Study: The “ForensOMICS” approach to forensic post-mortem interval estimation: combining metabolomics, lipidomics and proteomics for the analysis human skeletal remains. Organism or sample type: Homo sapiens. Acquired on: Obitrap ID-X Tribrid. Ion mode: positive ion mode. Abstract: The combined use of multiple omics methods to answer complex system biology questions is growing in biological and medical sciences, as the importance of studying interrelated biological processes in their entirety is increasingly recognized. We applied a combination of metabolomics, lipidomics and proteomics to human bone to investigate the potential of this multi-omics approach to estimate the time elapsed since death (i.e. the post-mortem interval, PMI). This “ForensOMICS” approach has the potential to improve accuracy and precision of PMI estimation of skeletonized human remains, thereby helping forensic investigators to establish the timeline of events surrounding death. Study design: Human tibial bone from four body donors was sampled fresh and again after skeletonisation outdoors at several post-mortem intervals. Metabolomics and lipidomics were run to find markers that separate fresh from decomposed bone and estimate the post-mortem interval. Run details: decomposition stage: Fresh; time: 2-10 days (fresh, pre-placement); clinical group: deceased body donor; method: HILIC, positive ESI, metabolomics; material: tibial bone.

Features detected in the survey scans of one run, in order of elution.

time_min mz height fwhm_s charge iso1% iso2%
2.99 401.2373 7.2e4 7 - - -
2.99 252.1330 6.8e4 10 - - -
3.00 134.0707 2.6e5 3 - - -
3.00 264.1309 2.2e5 3 - - -
3.00 462.2898 2.1e5 6 - - -
3.00 296.1593 1.7e5 6 - - -
3.00 505.2730 1.6e5 2 - - -
3.00 506.3155 1.5e5 6 - - -
3.00 143.0809 1.2e5 5 - - -
3.00 336.1519 1.1e5 5 - - -
3.00 974.1012 1.1e5 6 - - -
3.01 483.2912 2.9e5 3 - - -
3.01 669.7528 1.9e5 8 3 81 -
3.01 684.4281 1.2e5 7 3 98 -
3.01 343.1368 1.1e5 3 - - -
3.01 550.3414 9.3e4 4 - - -
3.01 321.1530 9.2e4 4 - - -
3.01 638.9707 8.2e4 18 - - -
3.01 508.3019 6.2e4 5 - - -
3.02 666.4313 3.5e5 4 1 38 -
3.02 166.0968 2.8e5 4 - - -
3.02 418.2638 2.1e5 5 - - -
3.02 184.1689 2.1e5 4 - - -
3.02 299.1702 1.4e5 5 - - -
3.02 304.1280 9.5e4 5 - - -
3.02 406.2052 8.7e4 7 - - -
3.02 413.2383 6.6e4 11 - - -
3.02 995.6129 6.3e4 5 2 144 -
3.03 357.2113 1.5e5 9 - - -
3.03 374.2379 1.4e5 5 - - -
3.03 379.1938 1.3e5 3 - - -
3.03 423.2195 1.0e5 6 - - -
3.03 323.1316 9.0e4 5 - - -
3.03 467.2449 8.4e4 5 - - -
3.03 699.4382 7.1e4 8 - - -
3.03 266.1110 6.7e4 14 - - -
3.03 146.0936 6.5e4 3 - - -
3.04 243.1694 1.1e5 6 - - -
3.04 703.5723 1.0e5 5 1 67 -
3.05 393.3082 1.5e5 4 - - -
3.05 301.1495 7.8e4 6 - - -
3.06 156.1125 2.0e5 5 - - -
3.06 291.1407 7.9e4 2 - - -
3.07 127.1221 1.9e5 3 - - -
3.07 215.2110 1.0e5 3 - - -
3.07 398.3118 6.8e4 3 - - -
3.08 202.1794 3.5e5 4 - - -
3.08 398.2388 1.8e5 5 - - -
3.08 355.1966 1.7e5 4 - - -
3.08 420.2210 1.7e5 6 - - -
3.08 204.1045 9.9e4 17 - - -
3.08 244.1286 8.1e4 9 - - -
3.08 264.0945 7.4e4 4 - - -
3.08 452.3205 7.4e4 6 - - -
3.08 528.8362 7.3e4 4 - - -
3.08 350.1678 7.2e4 3 - - -
3.08 170.1282 6.7e4 3 - - -
3.08 347.1683 6.3e4 2 - - -
3.08 180.1012 6.2e4 9 - - -
3.08 385.3167 6.0e4 2 - - -
3.09 300.1542 3.3e5 4 - - -
3.09 229.1902 3.1e5 3 - - -
3.09 399.2228 2.8e5 5 - - -
3.09 652.4134 2.6e5 4 - - -
3.09 367.1969 2.2e5 13 - - -
3.09 383.2395 2.0e5 2 - - -
3.09 449.2382 1.7e5 3 - - -
3.09 296.1228 1.7e5 4 - - -
3.09 269.1588 1.7e5 10 - - -
3.09 372.2234 1.6e5 3 - - -
3.09 394.2054 1.5e5 4 - - -
3.09 623.3652 1.5e5 5 - - -
3.09 427.2174 1.5e5 4 - - -
3.09 592.4171 1.4e5 6 - - -
3.09 298.1386 1.4e5 6 - - -
3.09 429.3787 1.3e5 4 - - -
3.09 186.0866 1.3e5 6 - - -
3.09 395.1912 1.2e5 3 - - -
3.09 705.0094 1.2e5 3 - - -
3.09 258.1439 1.1e5 3 - - -
3.09 699.1034 1.1e5 5 - - -
3.09 312.1543 9.5e4 5 - - -
3.09 337.1857 9.4e4 3 - - -
3.09 242.1127 8.7e4 7 - - -
3.09 124.0752 8.6e4 8 - - -
3.09 554.0574 7.7e4 15 - - -
3.09 328.1963 7.7e4 2 - - -
3.09 423.1845 7.3e4 4 - - -
3.09 387.2231 6.1e4 5 - - -
3.10 136.1115 2.0e5 4 - - -
3.10 313.1494 1.8e5 4 - - -
3.10 421.2048 1.4e5 5 - - -
3.10 181.1077 1.0e5 2 - - -
3.10 335.1316 1.0e5 4 - - -
3.10 229.1174 8.2e4 6 - - -
3.10 140.0700 3.9e5 5 - - -
3.10 173.4621 3.5e5 4 - - -
3.10 112.0752 3.1e5 5 - - -
3.10 167.0808 2.5e5 5 - - -
3.10 161.1067 1.5e5 5 - - -
3.10 113.0704 1.4e5 8 - - -
3.10 149.0704 1.1e5 9 - - -
3.10 239.1129 1.0e5 3 - - -
3.10 222.0862 1.0e5 3 - - -
3.10 268.1645 9.2e4 5 - - -
3.10 230.1489 8.9e4 3 - - -
3.10 265.1150 8.7e4 6 - - -
3.10 122.0707 8.6e4 3 - - -
3.10 201.1226 8.6e4 3 - - -
3.10 151.0496 8.5e4 3 - - -
3.10 272.1594 7.2e4 6 - - -
3.10 170.0805 6.3e4 6 - - -
3.11 296.1593 2.3e5 5 - - -
3.11 137.0704 1.6e5 5 - - -
3.11 261.0948 1.4e5 4 - - -
3.11 111.0547 1.3e5 2 - - -
3.11 346.2763 7.2e4 23 - - -
3.11 529.2228 7.0e4 3 - - -
3.11 254.1489 6.3e4 6 - - -
3.11 274.1541 6.2e4 5 - - -
3.12 622.3617 3.9e5 5 - - -
3.12 115.0860 3.6e5 2 - - -
3.12 224.1000 3.5e5 4 - - -
3.12 666.3880 3.2e5 5 1 31 -
3.12 144.9816 3.0e5 13 - - -
3.12 184.1073 2.8e5 4 - - -
3.12 710.4138 2.5e5 3 1 24 -
3.12 401.2021 2.2e5 3 - - -
3.12 192.1375 2.0e5 6 - - -
3.12 157.0965 1.9e5 6 - - -
3.12 309.1524 1.8e5 5 - - -
3.12 408.2508 1.7e5 4 - - -
3.12 430.2637 1.6e5 9 - - -
3.12 284.1594 1.5e5 10 - - -
3.12 580.4275 1.4e5 7 - - -
3.12 173.0914 1.3e5 6 - - -
3.12 306.1049 1.3e5 3 - - -
3.12 152.0700 1.1e5 5 - - -
3.12 754.4396 1.1e5 5 - - -
3.12 329.1806 9.6e4 4 - - -
3.12 312.1905 9.2e4 5 - - -
3.12 484.2750 9.0e4 5 - - -
3.12 273.1547 8.8e4 4 - - -
3.12 195.1121 8.6e4 7 - - -
3.12 199.0706 8.3e4 4 - - -
3.12 251.1014 7.6e4 4 - - -
3.12 301.1858 7.5e4 2 - - -
3.12 232.0820 7.5e4 2 - - -
3.12 108.0439 7.2e4 6 - - -
3.12 241.1173 7.1e4 8 - - -
3.12 457.2760 6.3e4 3 - - -
3.12 518.3154 6.3e4 8 - - -
3.13 173.4600 3.4e5 4 - - -
3.13 185.0913 3.0e5 5 - - -
3.13 125.1068 2.0e5 5 - - -
3.13 158.0806 1.9e5 6 - - -
3.13 299.1703 1.6e5 6 - - -
3.13 291.1053 1.2e5 4 - - -
3.13 202.1179 1.2e5 4 - - -
3.13 287.1105 1.1e5 5 - - -
3.13 339.2017 9.7e4 6 - - -
3.13 194.1169 9.3e4 16 - - -
3.13 247.1755 7.8e4 2 - - -
3.13 383.2281 6.4e4 8 - - -
3.13 429.2318 6.3e4 3 - - -
3.13 142.0857 6.3e4 10 - - -
3.13 121.9657 6.2e4 58 - - -
3.14 269.1234 3.3e5 5 - - -
3.15 265.1285 2.2e5 5 - - -
3.15 168.0649 1.5e5 5 - - -
3.15 142.0493 1.1e5 4 - - -
3.15 213.1702 6.5e4 2 - - -
3.16 314.1699 2.4e5 9 1 14 -
3.16 419.3146 1.4e5 6 - - -
3.16 250.0925 1.3e5 4 - - -
3.16 474.2894 8.9e4 8 - - -
3.16 211.1433 8.6e4 5 - - -
3.16 201.9750 7.8e4 8 - - -
3.16 452.2766 7.5e4 8 - - -
3.16 149.0227 6.9e4 19 - - -
3.16 227.1017 6.6e4 11 - - -
3.16 198.0866 6.3e4 4 - - -
3.16 225.1589 6.3e4 5 - - -
3.17 302.1336 2.1e5 5 - - -
3.17 130.1334 1.9e5 5 - - -
3.17 209.0913 8.1e4 6 - - -
3.18 127.0497 1.6e5 5 - - -
3.18 239.1382 1.0e5 6 - - -
3.18 226.0815 6.5e4 4 - - -
3.19 218.0804 3.3e5 4 - - -
3.19 260.1847 2.3e5 5 1 15 -
3.19 240.1333 1.7e5 8 - - -
3.19 100.0753 1.2e5 7 - - -
3.19 359.2282 7.8e4 6 - - -
3.19 347.1917 6.8e4 4 - - -
3.20 128.0701 2.9e5 5 - - -
3.20 385.2070 2.5e5 8 1 15 -
3.20 496.3027 7.7e4 6 - - -
3.20 268.2010 6.5e4 5 - - -
3.20 464.3723 6.0e4 6 - - -
